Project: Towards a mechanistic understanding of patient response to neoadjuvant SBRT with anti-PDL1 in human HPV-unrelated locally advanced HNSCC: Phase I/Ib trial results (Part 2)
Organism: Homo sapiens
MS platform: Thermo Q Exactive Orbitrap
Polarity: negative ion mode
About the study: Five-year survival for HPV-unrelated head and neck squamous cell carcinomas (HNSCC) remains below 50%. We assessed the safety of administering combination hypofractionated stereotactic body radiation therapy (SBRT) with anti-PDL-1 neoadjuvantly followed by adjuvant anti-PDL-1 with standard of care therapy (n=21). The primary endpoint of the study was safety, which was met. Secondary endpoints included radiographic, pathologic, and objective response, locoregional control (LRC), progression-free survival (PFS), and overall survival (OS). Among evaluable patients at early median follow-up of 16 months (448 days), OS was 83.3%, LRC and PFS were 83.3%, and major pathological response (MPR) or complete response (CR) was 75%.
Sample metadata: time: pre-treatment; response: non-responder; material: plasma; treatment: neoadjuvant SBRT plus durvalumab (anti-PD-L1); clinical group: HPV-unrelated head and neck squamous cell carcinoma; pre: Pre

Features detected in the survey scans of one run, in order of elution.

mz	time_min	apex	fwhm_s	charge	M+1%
202.073	2.27	1.1e5	19	-	-
158.054	2.27	7.1e4	21	-	-
197.154	2.27	5.3e4	3	-	-
226.084	2.27	4.6e4	11	-	-
366.221	2.27	2.4e4	4	-	-
187.073	2.27	6.4e4	11	-	-
253.084	2.27	3.4e4	17	-	-
151.014	2.27	3.2e4	5	-	-
83.000	2.27	2.8e4	9	-	-
125.017	2.28	6.6e4	17	-	-
109.014	2.28	4.7e4	17	-	-
173.029	2.28	3.1e4	15	-	-
142.003	2.28	2.4e4	1	-	-
154.027	2.29	1.3e5	3	-	-
168.043	2.29	7.2e4	11	-	-
297.243	2.29	6.1e4	2	-	-
147.019	2.29	4.5e4	12	-	-
211.073	2.30	1.9e5	19	-	-
185.154	2.30	1.5e5	1	-	-
187.062	2.30	1.3e5	21	-	-
121.039	2.30	1.1e5	25	-	-
200.093	2.30	9.7e4	18	-	-
183.067	2.30	9.4e4	22	-	-
135.066	2.30	9.2e4	19	-	-
237.089	2.30	9.0e4	18	-	-
134.071	2.30	9.0e4	27	-	-
252.100	2.30	8.6e4	7	-	-
212.093	2.30	7.8e4	4	-	-
84.027	2.30	7.2e4	21	-	-
115.029	2.30	7.0e4	19	-	-
148.062	2.30	6.8e4	15	-	-
162.077	2.30	5.0e4	14	-	-
226.073	2.30	4.7e4	19	-	-
201.088	2.30	4.6e4	25	-	-
204.088	2.30	4.0e4	17	-	-
136.998	2.30	4.0e4	11	-	-
201.077	2.30	3.9e4	15	-	-
135.055	2.30	3.8e4	12	-	-
212.021	2.30	3.5e4	11	-	-
203.068	2.30	3.2e4	9	-	-
